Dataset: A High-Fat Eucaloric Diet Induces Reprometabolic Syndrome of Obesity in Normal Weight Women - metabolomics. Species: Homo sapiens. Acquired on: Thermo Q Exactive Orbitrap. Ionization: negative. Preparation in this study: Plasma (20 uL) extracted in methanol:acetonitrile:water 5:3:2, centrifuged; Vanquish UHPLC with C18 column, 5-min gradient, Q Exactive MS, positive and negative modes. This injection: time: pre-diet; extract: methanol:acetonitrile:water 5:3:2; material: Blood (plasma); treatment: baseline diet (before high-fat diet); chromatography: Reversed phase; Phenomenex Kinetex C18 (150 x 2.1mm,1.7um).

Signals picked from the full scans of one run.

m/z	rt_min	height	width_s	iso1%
195.038	1.62	2.4e4	8	-
582.981	1.63	1.4e5	5	18
636.953	1.63	1.3e5	5	15
732.972	1.63	8.7e4	5	-
704.941	1.63	6.1e4	6	-
73.015	1.63	4.2e4	50	-
442.957	1.63	1.9e5	7	-
554.949	1.63	1.9e5	5	-
500.978	1.63	1.8e5	5	20
524.960	1.63	1.7e5	6	12
622.937	1.63	7.8e4	5	-
666.943	1.63	5.9e4	4	-
428.977	1.63	5.9e4	7	-
442.992	1.63	5.5e4	6	-
592.947	1.63	5.4e4	8	-
458.968	1.63	5.3e4	6	-
734.930	1.63	4.2e4	4	-
680.958	1.63	3.9e4	4	-
141.005	1.63	3.6e4	10	-
748.946	1.63	3.6e4	5	-
644.939	1.63	3.6e4	8	-
786.944	1.63	3.4e4	2	-
592.926	1.63	3.4e4	3	-
690.925	1.63	3.3e4	4	-
494.950	1.63	3.0e4	7	-
510.980	1.63	2.9e4	4	-
67.986	1.63	2.6e4	12	-
578.932	1.63	2.0e4	5	-
143.990	1.63	1.7e4	5	-
115.005	1.63	1.7e4	2	-
486.962	1.64	2.5e5	4	15
141.011	1.64	2.4e5	2	-
360.990	1.64	1.1e5	6	-
196.983	1.64	7.6e4	5	-
510.944	1.64	6.5e4	4	-
598.955	1.64	3.8e4	3	-
562.937	1.64	3.3e4	4	-
720.915	1.64	3.2e4	4	-
226.976	1.64	3.1e4	4	-
569.968	1.64	3.1e4	4	-
742.915	1.64	2.9e4	3	-
426.961	1.64	2.8e4	5	-
542.931	1.64	2.3e4	2	-
84.019	1.64	2.0e4	2	-
630.924	1.64	1.8e4	2	-
652.927	1.65	6.7e4	3	-
608.921	1.65	4.0e4	4	-
496.965	1.65	2.3e4	6	-
418.975	1.65	2.6e5	5	11
278.987	1.65	9.4e4	4	-
584.939	1.65	6.5e4	4	-
556.948	1.65	2.6e4	6	-
750.904	1.65	2.5e4	2	-
404.959	1.66	3.2e5	4	10
336.972	1.66	2.8e5	4	8
360.954	1.66	2.3e5	4	9
472.946	1.66	1.9e5	4	-
248.961	1.66	1.2e5	4	-
458.931	1.66	1.2e5	3	-
346.974	1.66	1.1e5	4	-
540.934	1.66	9.6e4	4	-
346.938	1.66	9.4e4	5	-
502.936	1.66	8.9e4	3	-
570.924	1.66	8.9e4	3	-
376.965	1.66	7.1e4	4	-
526.918	1.66	6.6e4	3	-
428.941	1.66	6.5e4	4	-
444.951	1.66	5.8e4	3	-
516.951	1.66	5.2e4	3	-
638.911	1.66	5.1e4	3	-
414.962	1.66	5.1e4	3	-
474.943	1.66	3.7e4	4	-
578.910	1.66	3.2e4	3	-
510.923	1.66	3.0e4	2	-
400.946	1.66	2.9e4	3	-
480.934	1.66	2.6e4	4	-
660.913	1.66	2.5e4	4	-
414.925	1.66	2.4e4	3	-
654.885	1.66	2.4e4	2	-
668.900	1.66	2.4e4	3	-
215.129	1.66	2.4e4	3	-
316.948	1.66	2.4e4	3	-
706.899	1.66	2.1e4	2	-
342.948	1.66	2.1e4	3	-
224.978	1.66	3.7e5	4	7
322.956	1.66	3.4e5	3	8
390.943	1.66	2.6e5	3	9
278.950	1.66	2.6e5	4	-
376.928	1.66	1.8e5	3	-
420.933	1.66	1.4e5	2	-
488.920	1.66	9.2e4	2	-
434.949	1.66	7.9e4	3	-
556.908	1.66	7.2e4	2	-
332.959	1.66	6.9e4	4	-
444.915	1.66	5.8e4	3	-
430.936	1.66	5.6e4	3	-
542.892	1.66	4.5e4	2	-
496.908	1.66	3.7e4	2	-
586.898	1.66	3.7e4	2	-
512.902	1.66	3.2e4	2	-
482.892	1.66	3.0e4	2	-
624.895	1.66	3.0e4	1	-
558.867	1.66	2.8e4	2	-
580.870	1.66	2.8e4	2	-
422.931	1.66	2.8e4	2	-
518.910	1.66	2.7e4	2	-
262.956	1.66	2.5e4	2	-
414.904	1.66	2.5e4	2	-
594.885	1.66	2.4e4	1	-
490.918	1.66	2.3e4	2	-
476.901	1.66	2.2e4	2	-
330.943	1.66	2.2e4	2	-
308.940	1.67	2.7e5	3	9
210.962	1.67	2.6e5	4	-
180.972	1.67	2.0e5	7	-
294.924	1.67	2.0e5	4	-
144.972	1.67	1.9e5	4	-
264.935	1.67	1.5e5	4	-
406.917	1.67	1.3e5	3	-
392.902	1.67	1.1e5	3	-
240.952	1.67	1.1e5	3	-
264.971	1.67	1.0e5	4	-
338.930	1.67	9.5e4	3	-
254.968	1.67	9.3e4	3	-
348.933	1.67	9.2e4	3	-
182.967	1.67	7.4e4	6	-
352.946	1.67	7.4e4	3	-
474.905	1.67	7.3e4	2	-
280.945	1.67	6.4e4	3	-
318.943	1.67	5.7e4	4	-
416.920	1.67	5.4e4	2	-
378.923	1.67	5.1e4	3	-
460.926	1.67	5.0e4	3	-
460.889	1.67	4.7e4	3	-
446.910	1.67	4.1e4	3	-
430.899	1.67	3.8e4	3	-
332.922	1.67	3.8e4	4	-
504.894	1.67	3.6e4	2	-
572.882	1.67	3.5e4	2	-
528.876	1.67	3.3e4	2	-
302.969	1.67	3.1e4	3	-
446.874	1.67	3.0e4	3	-
498.866	1.67	3.0e4	2	-
346.917	1.67	2.7e4	3	-
408.915	1.67	2.6e4	2	-
512.881	1.67	2.6e4	2	-
422.892	1.67	2.2e4	2	-
340.928	1.67	2.1e4	2	-
198.931	1.67	2.0e4	8	-
566.854	1.67	1.9e4	2	-
212.961	1.67	1.8e4	2	-
430.878	1.67	1.7e4	2	-
514.860	1.67	1.5e4	2	-
243.075	1.68	2.5e4	3	-
394.898	1.68	2.1e4	2	-
143.969	1.68	2.1e4	2	-
468.876	1.68	1.8e4	2	-
362.912	1.68	9.7e4	4	-
324.914	1.68	9.1e4	3	-
250.955	1.68	8.1e4	5	-
364.907	1.68	5.8e4	3	-
432.894	1.68	3.4e4	3	-
484.850	1.68	2.9e4	2	-
296.921	1.68	2.8e4	2	-
196.946	1.69	2.0e5	4	-
280.909	1.69	1.6e5	3	-
114.979	1.69	1.4e5	5	-
218.963	1.69	1.2e5	4	-
76.987	1.69	1.1e5	12	-
236.939	1.69	1.1e5	5	-
266.929	1.69	1.0e5	3	-
334.917	1.69	9.2e4	4	-
143.978	1.69	9.1e4	5	-
336.875	1.69	9.1e4	3	-
378.886	1.69	8.5e4	3	-
310.898	1.69	8.1e4	3	-
320.901	1.69	8.0e4	3	-
226.936	1.69	7.8e4	3	-
350.891	1.69	7.7e4	3	-
158.969	1.69	6.8e4	4	-
364.870	1.69	6.3e4	2	-
296.883	1.69	6.2e4	3	-
348.896	1.69	5.6e4	4	-
332.901	1.69	5.1e4	4	-
418.879	1.69	4.7e4	3	-
304.928	1.69	4.5e4	4	-
386.873	1.69	4.4e4	3	-
348.875	1.69	4.2e4	2	-
416.863	1.69	4.0e4	2	-
404.863	1.69	3.6e4	3	-
402.905	1.69	3.6e4	3	-
434.852	1.69	3.6e4	2	-
282.904	1.69	3.6e4	2	-
486.809	1.69	3.5e4	2	-
344.907	1.69	3.2e4	2	-
420.837	1.69	3.0e4	2	-
183.138	1.69	3.0e4	2	-
500.825	1.69	2.9e4	2	-
388.889	1.69	2.8e4	3	-
470.834	1.69	2.7e4	3	-
394.860	1.69	2.6e4	2	-
380.882	1.69	2.5e4	2	-
358.923	1.69	2.2e4	2	-
280.888	1.69	2.2e4	2	-
129.975	1.69	2.1e4	3	-
276.919	1.69	2.0e4	2	-
278.930	1.69	2.0e4	2	-
432.858	1.69	2.0e4	2	-
198.941	1.69	1.6e4	2	-
268.888	1.70	5.1e4	3	-
260.945	1.70	2.4e4	3	-
352.849	1.70	2.2e4	2	-
418.821	1.70	2.1e4	2	-
100.963	1.70	2.6e5	5	-
85.003	1.70	2.4e5	11	-
144.953	1.70	1.6e5	3	-
192.957	1.70	1.5e5	5	-
252.914	1.70	1.1e5	3	-
168.951	1.70	1.1e5	5	-
334.860	1.70	7.2e4	3	-
212.921	1.70	7.1e4	3	-
264.914	1.70	6.0e4	4	-
266.872	1.70	5.3e4	3	-
118.929	1.70	4.5e4	4	-
402.847	1.70	4.3e4	3	-
200.890	1.70	3.9e4	4	-
262.904	1.70	3.3e4	3	-
316.927	1.70	3.2e4	4	-
306.865	1.70	3.2e4	2	-
400.889	1.70	2.4e4	4	-
374.852	1.70	2.4e4	2	-
117.018	1.70	1.8e4	2	-
250.898	1.71	1.7e5	3	-
318.886	1.71	9.7e4	4	-
239.093	1.71	9.5e4	2	-
261.135	1.71	6.7e4	2	-
248.940	1.71	6.5e4	7	-
216.898	1.71	6.4e4	4	-
302.912	1.71	6.4e4	5	-
222.903	1.71	5.9e4	4	-
229.060	1.71	5.2e4	4	-
220.965	1.71	5.2e4	14	-
284.886	1.71	4.9e4	4	-
290.891	1.71	4.4e4	3	-
180.939	1.71	3.6e4	4	-
274.917	1.71	3.5e4	5	-
246.929	1.71	2.9e4	4	-
330.891	1.71	2.8e4	2	-
184.925	1.71	2.8e4	3	-
252.896	1.71	2.7e4	2	-
130.086	1.71	2.4e4	2	-
179.941	1.71	2.0e4	2	-
102.961	1.71	2.0e4	2	-
104.017	1.71	1.8e4	2	-
362.863	1.71	1.6e4	2	-
234.924	1.72	2.0e5	6	-
159.102	1.72	1.2e5	2	-
229.144	1.72	1.1e5	4	-
160.949	1.72	3.4e4	3	-
268.912	1.72	3.0e4	2	-
294.875	1.72	2.7e4	2	-
340.880	1.72	2.4e4	2	-
104.952	1.72	2.1e4	3	-
185.154	1.72	1.9e4	2	-
246.075	1.72	3.8e5	2	24
149.060	1.72	2.6e5	2	-
116.958	1.72	6.7e4	6	-
288.875	1.72	2.3e4	2	-
171.102	1.73	3.5e5	4	10
232.059	1.73	2.3e5	1	-
225.060	1.73	1.9e5	1	-
110.023	1.73	1.0e5	7	-
134.046	1.73	6.2e4	3	-
254.080	1.73	5.9e4	2	-
257.066	1.73	5.7e4	5	-
166.936	1.73	4.5e4	7	-
182.056	1.73	4.5e4	4	-
168.041	1.73	4.3e4	4	-
278.902	1.73	4.1e4	7	-
167.045	1.73	3.1e4	5	-
187.097	1.73	3.1e4	3	-
112.014	1.73	2.2e4	3	-
245.067	1.74	3.2e5	1	-
240.083	1.74	2.6e5	1	-
225.070	1.74	1.7e5	1	-
443.157	1.74	1.4e5	2	-
127.112	1.74	1.2e5	2	-
178.066	1.74	1.2e5	1	-
256.920	1.74	1.1e5	7	-
526.350	1.74	1.1e5	2	-
245.140	1.74	9.1e4	1	-
206.929	1.74	9.0e4	7	-
169.086	1.74	8.8e4	2	-
213.085	1.74	8.1e4	14	-
126.030	1.74	7.8e4	6	-
73.039	1.74	4.4e4	14	-
164.071	1.74	4.4e4	2	-
153.066	1.74	3.5e4	6	-
176.046	1.74	3.3e4	5	-
215.129	1.74	3.3e4	3	-
225.064	1.74	4.1e5	2	8
145.097	1.74	3.6e5	10	7
74.023	1.74	3.6e5	12	-
287.044	1.74	2.8e5	2	-
111.019	1.74	2.4e5	6	-
243.160	1.74	2.3e5	3	-
299.071	1.74	2.2e5	2	-
140.045	1.74	2.2e5	5	-
241.039	1.74	2.0e5	2	-
262.621	1.74	1.8e5	1	-
127.050	1.74	1.7e5	7	-
541.266	1.74	1.4e5	2	-
152.046	1.74	1.4e5	6	-
200.923	1.74	1.4e5	7	-
154.061	1.74	1.3e5	7	-
129.029	1.74	1.3e5	13	-
309.026	1.74	1.1e5	2	-
293.052	1.74	1.0e5	2	-
123.019	1.74	9.5e4	6	-
321.148	1.74	8.9e4	1	-
315.182	1.74	8.8e4	1	-
116.049	1.74	8.6e4	1	-
155.045	1.74	8.5e4	6	-
169.061	1.74	8.0e4	7	-
135.030	1.74	7.8e4	4	-
301.060	1.74	7.4e4	2	-
227.129	1.74	7.2e4	3	-
141.029	1.74	7.2e4	7	-
85.039	1.74	5.4e4	6	-
219.077	1.74	5.2e4	1	-
191.057	1.74	5.1e4	5	-
214.939	1.74	4.9e4	6	-
126.018	1.74	4.6e4	5	-
165.041	1.74	4.4e4	3	-
153.030	1.74	4.3e4	4	-
149.035	1.74	3.6e4	4	-
132.019	1.74	3.5e4	3	-
156.041	1.74	3.3e4	5	-
76.003	1.74	3.2e4	57	-
128.045	1.74	3.2e4	11	-
142.061	1.74	3.1e4	3	-
94.003	1.74	3.1e4	6	-
194.057	1.74	2.8e4	5	-
107.024	1.75	4.1e5	4	-
95.024	1.75	4.0e5	7	-
148.051	1.75	3.2e5	6	-
125.034	1.75	3.2e5	5	-
121.039	1.75	2.3e5	5	-
108.019	1.75	2.2e5	6	-
311.666	1.75	1.6e5	2	-
100.039	1.75	1.4e5	28	-
98.035	1.75	1.4e5	6	-
101.034	1.75	1.3e5	19	-
385.170	1.75	1.2e5	2	-
539.250	1.75	1.1e5	2	-
302.661	1.75	1.1e5	2	-
119.024	1.75	1.1e5	6	-
112.039	1.75	9.9e4	7	-
247.137	1.75	9.8e4	2	-
138.030	1.75	9.5e4	6	-
185.074	1.75	9.4e4	2	-
104.024	1.75	9.3e4	4	-
150.946	1.75	8.3e4	7	-
94.028	1.75	7.9e4	6	-
150.030	1.75	7.8e4	6	-
161.045	1.75	7.6e4	14	-
133.040	1.75	7.5e4	9	-
525.271	1.75	6.7e4	2	-
193.073	1.75	6.4e4	5	-
84.019	1.75	6.1e4	5	-
120.019	1.75	6.0e4	8	-
137.046	1.75	6.0e4	6	-
135.019	1.75	6.0e4	6	-
151.062	1.75	5.9e4	4	-
80.024	1.75	5.3e4	10	-
94.040	1.75	4.3e4	6	-
79.029	1.75	4.2e4	5	-
192.077	1.75	4.2e4	6	-
257.925	1.75	4.0e4	4	-
66.008	1.75	3.9e4	4	-
155.107	1.75	3.4e4	2	-
84.021	1.75	3.4e4	7	-
117.066	1.75	3.3e4	6	-
199.097	1.75	3.3e4	2	-
213.113	1.75	3.1e4	3	-
89.013	1.75	3.0e4	4	-
196.072	1.75	2.5e4	2	-
228.160	1.76	2.4e5	2	-
438.214	1.76	2.1e5	1	-
241.145	1.76	2.1e5	4	-
331.177	1.76	1.3e5	1	-
175.062	1.76	1.2e5	6	-
166.061	1.76	1.1e5	5	-
424.198	1.76	1.0e5	2	-
183.102	1.76	9.0e4	3	-
201.113	1.76	8.5e4	2	-
235.974	1.76	8.3e4	8	-
255.160	1.76	7.6e4	5	-
160.051	1.76	7.2e4	7	-
221.958	1.76	5.5e4	7	-
